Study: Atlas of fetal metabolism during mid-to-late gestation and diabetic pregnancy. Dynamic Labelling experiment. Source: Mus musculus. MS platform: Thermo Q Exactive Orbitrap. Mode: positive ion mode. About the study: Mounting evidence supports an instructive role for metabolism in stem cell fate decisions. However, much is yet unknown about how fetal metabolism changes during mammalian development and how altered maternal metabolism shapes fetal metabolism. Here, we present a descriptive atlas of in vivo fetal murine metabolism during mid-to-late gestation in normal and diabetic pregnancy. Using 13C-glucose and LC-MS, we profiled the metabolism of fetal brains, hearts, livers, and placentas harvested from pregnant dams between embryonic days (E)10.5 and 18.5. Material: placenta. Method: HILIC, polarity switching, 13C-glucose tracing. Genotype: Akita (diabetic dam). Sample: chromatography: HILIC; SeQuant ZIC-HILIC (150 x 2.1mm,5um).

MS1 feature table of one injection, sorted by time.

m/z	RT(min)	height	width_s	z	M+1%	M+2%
148.0963	23.67	3.3e3	28	-	-	-
112.1079	23.73	2.1e4	28	-	-	-
540.5328	23.73	7.3e3	35	-	-	-
230.9157	23.73	3.7e3	48	-	-	-
716.8264	23.73	3.3e3	185	-	-	-
207.1850	23.73	3.2e3	14	-	-	-
253.1788	23.73	3.0e3	18	-	-	-
88.0396	23.73	2.9e3	86	-	-	-
128.9389	23.78	5.0e3	35	-	-	-
404.4331	23.78	3.3e3	93	-	-	-
244.1324	23.84	2.7e3	65	-	-	-
369.0219	23.90	7.5e4	62	1	19	69
550.8355	23.90	4.0e3	151	-	-	-
212.1638	23.90	3.1e3	177	-	-	-
413.0114	23.96	1.2e4	66	1	30	74
400.8363	23.96	2.9e3	38	-	-	-
141.1020	23.96	2.5e3	21	-	-	-
140.0679	24.01	5.3e3	106	-	-	-
214.9832	24.01	2.9e3	58	-	-	-
163.1153	24.01	2.8e3	82	-	-	-
272.2574	24.01	2.6e3	48	-	-	-
187.2245	24.07	3.4e3	20	-	-	-
552.3877	24.13	3.7e3	147	-	-	-
355.3668	24.13	3.1e3	131	-	-	-
215.1636	24.13	2.9e3	41	-	-	-
208.9334	24.13	2.1e3	72	-	-	-
212.0903	24.18	7.3e3	38	-	-	-
158.0959	24.18	3.2e3	55	-	-	-
120.0556	24.18	3.0e3	44	-	-	-
181.0967	24.18	3.0e3	38	-	-	-
266.9137	24.24	3.7e3	93	-	-	-
447.3461	24.24	2.3e3	31	-	-	-
167.1427	24.24	2.3e3	27	-	-	-
241.2154	24.30	2.8e3	41	-	-	-
291.1692	24.30	2.7e3	41	-	-	-
554.8124	24.30	2.1e3	24	-	-	-
251.1996	24.35	2.5e3	20	-	-	-
128.9660	24.35	2.5e3	31	-	-	-
112.0993	24.41	3.7e3	69	-	-	-
866.7253	24.41	3.4e3	124	-	-	-
244.1898	24.41	2.7e3	17	-	-	-
149.0958	24.41	2.2e3	45	-	-	-
112.1080	24.47	3.7e4	79	-	-	-
128.9381	24.47	3.7e3	113	-	-	-
274.8937	24.47	3.4e3	58	-	-	-
78.9560	24.47	2.5e3	38	-	-	-
112.1250	24.53	5.0e3	68	-	-	-
134.0710	24.53	2.7e3	27	-	-	-
168.1378	24.53	2.2e3	31	-	-	-
625.8004	24.58	5.3e3	28	-	-	-
283.2815	24.58	3.7e3	144	-	-	-
482.4031	24.58	3.4e3	148	-	-	-
169.1330	24.58	3.3e3	154	-	-	-
537.1637	24.58	3.1e3	24	-	-	-
160.9009	24.58	3.1e3	106	-	-	-
137.0707	24.58	2.7e3	55	-	-	-
249.1841	24.58	2.4e3	27	-	-	-
194.1364	24.58	2.2e3	41	-	-	-
113.1179	24.64	7.3e3	127	-	-	-
234.9046	24.64	3.9e3	34	-	-	-
168.9427	24.64	3.8e3	41	-	-	-
446.4247	24.64	3.4e3	51	-	-	-
140.0701	24.64	2.9e3	113	-	-	-
165.0907	24.64	2.8e3	55	-	-	-
128.9322	24.64	2.2e3	28	-	-	-
751.7714	24.70	2.9e3	34	-	-	-
128.9626	24.76	3.9e3	45	-	-	-
157.1218	24.76	3.2e3	58	-	-	-
185.1168	24.76	3.1e3	55	-	-	-
112.0950	24.76	2.9e3	62	-	-	-
526.4289	24.76	2.8e3	116	-	-	-
171.0984	24.76	2.2e3	31	-	-	-
181.0967	24.81	3.6e3	45	-	-	-
822.7376	24.81	2.9e3	68	-	-	-
361.0317	24.81	2.4e3	58	-	-	-
573.9491	24.87	2.8e3	65	-	-	-
380.8983	24.87	2.4e3	31	-	-	-
95.0858	24.92	8.5e4	65	-	-	-
207.1737	24.92	2.6e3	20	-	-	-
738.8080	24.98	4.1e3	229	-	-	-
87.0444	24.98	2.9e3	48	-	-	-
382.8770	25.04	4.0e3	116	-	-	-
200.1638	25.04	3.4e3	34	-	-	-
327.3359	25.04	2.6e3	72	-	-	-
413.8584	25.04	2.2e3	24	-	-	-
112.1081	25.10	3.3e4	62	-	-	-
234.9046	25.10	3.4e3	52	-	-	-
200.2003	25.10	2.8e3	24	-	-	-
291.1692	25.10	2.6e3	20	-	-	-
529.9221	25.10	2.5e3	38	-	-	-
300.2004	25.10	2.4e3	55	-	-	-
215.1636	25.21	2.7e3	72	-	-	-
177.1268	25.21	2.4e3	65	-	-	-
240.1697	25.26	2.9e3	55	-	-	-
634.8176	25.32	3.4e3	45	-	-	-
255.2308	25.32	3.1e3	109	-	-	-
223.1685	25.32	2.5e3	17	-	-	-
112.1144	25.38	9.0e4	14	-	-	-
603.8173	25.38	3.7e3	123	-	-	-
321.0398	25.38	3.1e3	148	-	-	-
